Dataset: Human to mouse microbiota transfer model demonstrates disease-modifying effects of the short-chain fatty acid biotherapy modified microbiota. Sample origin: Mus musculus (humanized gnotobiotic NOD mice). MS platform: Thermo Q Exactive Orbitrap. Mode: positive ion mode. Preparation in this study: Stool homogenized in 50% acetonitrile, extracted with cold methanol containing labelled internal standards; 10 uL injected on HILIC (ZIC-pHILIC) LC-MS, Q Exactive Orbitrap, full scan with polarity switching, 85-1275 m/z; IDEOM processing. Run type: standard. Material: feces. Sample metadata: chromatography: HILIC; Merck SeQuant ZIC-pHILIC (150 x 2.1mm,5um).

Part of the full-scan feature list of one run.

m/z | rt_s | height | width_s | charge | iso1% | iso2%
161.0965 | 1628 | 2.4e6 | 11 | - | - | -
294.2068 | 1628 | 1.7e6 | 10 | 1 | 18 | -
277.1803 | 1628 | 1.5e6 | 10 | 1 | 17 | -
203.1074 | 1628 | 1.2e6 | 10 | 1 | 17 | -
296.2225 | 1629 | 1.5e6 | 9 | 1 | 22 | -
102.0915 | 1630 | 2.1e6 | 11 | 1 | 6 | -
274.9323 | 1630 | 1.3e6 | 9 | - | - | -
212.0955 | 1631 | 9.9e7 | 190 | 1 | 7 | 4
171.1133 | 1631 | 3.2e6 | 27 | 1 | 10 | -
349.2651 | 1637 | 1.4e6 | 21 | - | - | -
194.1182 | 1640 | 2.2e6 | 37 | - | - | -
277.1997 | 1644 | 9.2e6 | 23 | - | - | -
497.3381 | 1644 | 4.3e6 | 24 | - | - | -
279.1593 | 1644 | 3.8e6 | 19 | 1 | 17 | -
234.1855 | 1644 | 1.5e6 | 21 | - | - | -
238.1807 | 1644 | 1.5e6 | 19 | - | - | -
340.3286 | 1644 | 1.5e6 | 8 | - | - | -
304.2487 | 1644 | 1.2e6 | 18 | - | - | -
212.1650 | 1644 | 1.1e6 | 23 | - | - | -
401.2474 | 1644 | 1.1e6 | 26 | - | - | -
275.1757 | 1644 | 1.0e6 | 20 | - | - | -
177.0551 | 1645 | 3.5e6 | 20 | - | - | -
144.1386 | 1646 | 3.4e6 | 18 | 1 | 9 | -
462.3514 | 1646 | 1.2e6 | 17 | - | - | -
348.2573 | 1646 | 1.0e6 | 20 | - | - | -
276.1962 | 1647 | 4.7e7 | 23 | - | - | -
498.3429 | 1647 | 1.9e6 | 16 | - | - | -
209.1652 | 1647 | 1.8e6 | 21 | - | - | -
295.2380 | 1647 | 1.1e6 | 14 | - | - | -
360.1814 | 1647 | 2.5e6 | 22 | 1 | 33 | -
256.1548 | 1647 | 1.4e6 | 19 | - | - | -
272.2589 | 1647 | 1.3e6 | 17 | - | - | -
200.2015 | 1648 | 6.7e6 | 18 | 1 | 14 | -
223.0971 | 1648 | 3.3e6 | 21 | - | - | -
340.2262 | 1648 | 2.4e6 | 55 | - | - | -
340.2036 | 1648 | 1.5e6 | 15 | - | - | -
365.2071 | 1648 | 1.4e6 | 18 | - | - | -
207.1595 | 1648 | 1.4e6 | 23 | - | - | -
682.5204 | 1648 | 1.4e6 | 23 | - | - | -
155.1182 | 1648 | 1.2e6 | 26 | - | - | -
199.1700 | 1648 | 1.2e6 | 23 | - | - | -
453.3442 | 1649 | 2.6e8 | 39 | 1 | 28 | 4
227.1758 | 1649 | 1.3e8 | 27 | 1 | 12 | 1
470.3709 | 1649 | 5.3e7 | 36 | 1 | 28 | 5
239.1283 | 1649 | 1.2e7 | 21 | 1 | 14 | -
163.0757 | 1649 | 9.8e6 | 22 | 1 | 12 | -
400.2446 | 1649 | 5.6e6 | 23 | - | - | -
228.1960 | 1649 | 4.4e6 | 21 | 1 | 13 | -
149.0237 | 1649 | 4.3e6 | 22 | 1 | 11 | -
278.2131 | 1649 | 3.6e6 | 21 | - | - | -
383.2176 | 1649 | 3.3e6 | 23 | 1 | 22 | -
378.2757 | 1649 | 2.9e6 | 19 | 1 | 20 | -
114.0915 | 1649 | 2.1e6 | 24 | - | - | -
192.1388 | 1649 | 1.7e6 | 19 | - | - | -
702.4963 | 1649 | 1.4e6 | 33 | - | - | -
393.3121 | 1649 | 1.3e6 | 19 | - | - | -
197.1290 | 1649 | 1.2e6 | 21 | - | - | -
340.2597 | 1650 | 4.2e8 | 62 | 2 | 42 | -
351.2506 | 1650 | 4.3e6 | 59 | 2 | 52 | -
475.3256 | 1650 | 2.7e6 | 17 | 1 | 34 | -
238.1444 | 1650 | 1.6e6 | 18 | - | - | -
243.2070 | 1650 | 1.4e6 | 19 | - | - | -
85.0640 | 1650 | 1.3e6 | 60 | - | - | -
149.1176 | 1650 | 1.0e6 | 19 | - | - | -
158.1543 | 1651 | 4.7e6 | 21 | - | - | -
172.1336 | 1651 | 2.6e6 | 43 | - | - | -
172.1700 | 1651 | 2.2e6 | 16 | - | - | -
453.4101 | 1651 | 1.9e6 | 36 | - | - | -
343.2946 | 1651 | 1.3e6 | 22 | - | - | -
253.1917 | 1651 | 1.3e6 | 21 | - | - | -
234.1338 | 1651 | 1.2e6 | 19 | - | - | -
119.0817 | 1651 | 1.2e6 | 9 | - | - | -
679.5118 | 1652 | 7.4e7 | 59 | 1 | 45 | 11
696.5387 | 1652 | 1.1e7 | 56 | 1 | 42 | 11
331.2544 | 1652 | 3.0e6 | 70 | - | - | -
343.1541 | 1652 | 2.5e6 | 22 | - | - | -
340.1914 | 1652 | 2.2e6 | 9 | 2 | 39 | -
220.1336 | 1652 | 1.9e6 | 23 | - | - | -
340.2942 | 1652 | 1.9e6 | 59 | - | - | -
362.2419 | 1652 | 1.4e6 | 11 | - | - | -
215.1757 | 1652 | 1.2e6 | 27 | - | - | -
338.3418 | 1652 | 1.2e6 | 25 | - | - | -
340.3402 | 1652 | 1.1e6 | 6 | 2 | 45 | -
453.2393 | 1652 | 1.1e6 | 7 | - | - | -
254.1754 | 1652 | 1.0e6 | 22 | - | - | -
453.8457 | 1653 | 7.9e6 | 56 | 1 | 8 | -
222.1492 | 1653 | 3.6e6 | 19 | - | - | -
701.4945 | 1653 | 3.5e6 | 31 | - | - | -
217.1078 | 1653 | 2.3e6 | 51 | - | - | -
123.0555 | 1653 | 1.5e6 | 28 | - | - | -
228.2325 | 1653 | 1.4e6 | 19 | - | - | -
405.1992 | 1653 | 1.3e6 | 19 | - | - | -
342.2657 | 1654 | 1.1e6 | 44 | - | - | -
316.1889 | 1655 | 1.6e6 | 17 | - | - | -
150.1128 | 1658 | 1.0e6 | 35 | - | - | -
225.1966 | 1659 | 3.6e6 | 16 | 1 | 13 | -
277.2300 | 1661 | 1.9e6 | 80 | - | - | -
340.3272 | 1663 | 1.4e6 | 6 | 2 | 47 | -
180.1024 | 1663 | 1.2e6 | 24 | - | - | -
340.3396 | 1670 | 1.5e6 | 9 | 2 | 40 | -
198.0048 | 1670 | 1.2e6 | 16 | - | - | -
227.6776 | 1672 | 2.8e6 | 68 | - | - | -
340.1931 | 1674 | 1.8e6 | 10 | - | - | -
144.9825 | 1687 | 2.7e6 | 55 | - | - | -
276.7284 | 1688 | 5.0e6 | 79 | - | - | -
340.3279 | 1693 | 1.6e6 | 4 | - | - | -
331.7557 | 1696 | 1.2e6 | 46 | - | - | -
152.0866 | 1697 | 1.1e6 | 4 | - | - | -
122.0683 | 1698 | 2.7e6 | 102 | - | - | -
136.0760 | 1698 | 1.8e6 | 136 | - | - | -
340.3287 | 1700 | 1.2e6 | 8 | 2 | 42 | -
118.0653 | 1700 | 1.0e6 | 108 | - | - | -
152.1073 | 1706 | 1.0e8 | 110 | 1 | 10 | -
121.0650 | 1706 | 3.0e7 | 106 | - | - | -
151.0329 | 1758 | 1.7e6 | 23 | - | - | -
